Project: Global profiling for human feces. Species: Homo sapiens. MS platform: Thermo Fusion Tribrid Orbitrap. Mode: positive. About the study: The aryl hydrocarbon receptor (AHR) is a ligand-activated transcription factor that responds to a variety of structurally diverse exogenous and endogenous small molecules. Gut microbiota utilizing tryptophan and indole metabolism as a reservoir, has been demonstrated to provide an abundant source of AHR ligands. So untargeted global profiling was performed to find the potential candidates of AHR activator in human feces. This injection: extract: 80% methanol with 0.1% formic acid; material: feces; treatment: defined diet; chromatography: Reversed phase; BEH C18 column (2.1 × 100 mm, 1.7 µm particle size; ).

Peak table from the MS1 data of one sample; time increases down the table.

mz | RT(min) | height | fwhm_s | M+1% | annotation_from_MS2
100.076 | 0.05 | 1.8e7 | 5 | - |
113.964 | 0.09 | 2.4e6 | 35 | - |
118.087 | 0.11 | 4.9e6 | 7 | - |
118.086 | 0.24 | 4.8e6 | 16 | - |
124.040 | 0.24 | 4.2e6 | 21 | - | C6H6NO2+
127.039 | 0.28 | 6.9e6 | 5 | - |
100.076 | 0.38 | 1.9e7 | 7 | - |
127.039 | 0.40 | 7.1e6 | 5 | - |
118.086 | 0.40 | 4.9e6 | 8 | - |
124.040 | 0.40 | 3.8e6 | 7 | - | C6H6NO2+
100.076 | 0.44 | 1.9e7 | 6 | - |
100.076 | 0.48 | 1.8e7 | 5 | - |
124.040 | 0.50 | 4.3e6 | 13 | - | C6H6NO2+
100.076 | 0.52 | 1.9e7 | 8 | 0 |
127.039 | 0.59 | 7.3e6 | 16 | - |
118.086 | 0.59 | 4.8e6 | 10 | - |
124.039 | 0.59 | 4.0e6 | 11 | - | C6H6NO2+
100.076 | 0.63 | 1.8e7 | 5 | - |
127.039 | 0.63 | 6.9e6 | 6 | - |
124.040 | 0.63 | 4.0e6 | 5 | - | C6H6NO2+
118.086 | 0.65 | 4.7e6 | 8 | - |
100.076 | 0.67 | 1.8e7 | 15 | - |
113.964 | 0.69 | 3.4e6 | 7 | - |
84.960 | 0.71 | 3.1e6 | 3 | - |
100.025 | 0.73 | 6.6e6 | 3 | 5 |
118.086 | 0.73 | 4.3e6 | 7 | - |
110.009 | 0.75 | 2.1e8 | 8 | 14 |
84.960 | 0.75 | 1.8e7 | 5 | 1 |
128.019 | 0.76 | 3.9e7 | 6 | 3 |
151.035 | 0.76 | 2.4e7 | 7 | 5 |
100.025 | 0.76 | 1.5e7 | 5 | 2 |
82.537 | 0.76 | 1.4e7 | 7 | 2 |
125.986 | 0.76 | 9.4e6 | 7 | 3 |
123.040 | 0.76 | 8.3e6 | 7 | 10 |
86.097 | 0.76 | 5.7e6 | 6 | 4 |
242.000 | 0.76 | 4.6e6 | 6 | 25 |
124.040 | 0.76 | 3.3e6 | 5 | 7 |
152.036 | 0.76 | 2.8e6 | 7 | 9 |
82.014 | 0.78 | 1.0e8 | 6 | 2 |
128.019 | 0.78 | 3.8e7 | 7 | 3 |
223.989 | 0.78 | 3.1e7 | 6 | 24 |
84.960 | 0.78 | 2.4e7 | 5 | 1 |
83.015 | 0.78 | 1.4e7 | 6 | 3 |
200.973 | 0.78 | 1.2e7 | 6 | 2 |
86.993 | 0.78 | 6.5e6 | 6 | 12 |
198.940 | 0.78 | 5.8e6 | 5 | 11 |
129.020 | 0.78 | 4.6e6 | 5 | 7 |
182.963 | 0.78 | 3.9e6 | 5 | 22 |
201.974 | 0.78 | 3.1e6 | 6 | - |
268.948 | 0.78 | 2.9e6 | 5 | - |
111.011 | 0.80 | 2.7e7 | 5 | 7 |
130.086 | 0.80 | 3.1e6 | 13 | - |
82.014 | 0.82 | 3.6e7 | 4 | 5 |
104.107 | 0.89 | 1.4e7 | 6 | 10 | C5H14NO [M]+
122.925 | 0.89 | 1.3e7 | 4 | - |
206.886 | 0.89 | 4.8e6 | 4 | - |
320.866 | 0.89 | 3.8e6 | 4 | 12 |
290.847 | 0.89 | 3.7e6 | 4 | - |
122.071 | 0.91 | 1.0e7 | 5 | - |
188.176 | 0.91 | 7.4e6 | 5 | - |
179.022 | 0.91 | 5.1e6 | 5 | 7 |
226.132 | 0.91 | 2.3e6 | 4 | - |
141.066 | 0.93 | 3.0e8 | 5 | 6 |
132.102 | 0.93 | 1.7e8 | 5 | 6 | C6H14NO2+
146.118 | 0.93 | 1.2e8 | 5 | 7 | C7H16NO2+
170.058 | 0.93 | 7.8e7 | 7 | 6 | C6H13KNO2+
116.071 | 0.93 | 2.0e7 | 5 | 5 |
265.112 | 0.93 | 1.6e7 | 5 | - | Thiamine, C12H17N4OS [M]+
114.066 | 0.93 | 9.7e6 | 5 | - |
154.084 | 0.93 | 3.7e6 | 6 | 6 |
171.076 | 0.93 | 2.4e6 | 5 | - |
130.050 | 0.93 | 2.3e6 | 10 | - |
176.092 | 0.93 | 2.3e6 | 5 | - |
94.065 | 0.95 | 6.9e7 | 4 | 11 | C6H8N+
118.086 | 0.95 | 3.6e7 | 6 | - |
161.030 | 0.95 | 2.1e7 | 7 | 4 |
78.529 | 0.95 | 7.3e6 | 8 | - |
128.019 | 0.95 | 3.4e6 | 8 | - |
95.034 | 0.95 | 3.4e6 | 5 | - |
162.030 | 0.95 | 2.8e6 | 7 | 11 |
112.028 | 0.95 | 2.4e6 | 7 | - |
177.007 | 0.95 | 2.4e6 | 9 | - |
132.102 | 0.97 | 4.2e7 | 7 | - | C6H14NO2+
182.058 | 0.97 | 7.8e6 | 5 | - |
140.071 | 0.97 | 4.4e6 | 14 | 11 |
138.091 | 0.97 | 2.9e6 | 7 | - |
111.064 | 0.97 | 2.7e6 | 8 | - |
110.009 | 0.99 | 2.3e7 | 9 | 3 |
82.014 | 0.99 | 9.0e6 | 8 | 2 |
148.016 | 0.99 | 2.6e6 | 5 | - |
160.133 | 1.01 | 2.8e8 | 14 | 9 | C8H18NO2+
128.019 | 1.01 | 5.0e6 | 3 | 4 |
84.960 | 1.01 | 4.6e6 | 5 | - |
151.035 | 1.01 | 3.1e6 | 7 | 14 |
111.010 | 1.01 | 2.7e6 | 10 | - |
141.066 | 1.03 | 7.2e7 | 3 | 17 |
104.107 | 1.03 | 6.9e6 | 4 | - |
363.069 | 1.03 | 2.8e6 | 11 | - |
94.065 | 1.05 | 3.6e7 | 7 | 9 | C6H8N+
265.112 | 1.05 | 2.3e7 | 5 | 12 | Thiamine, C12H17N4OS [M]+
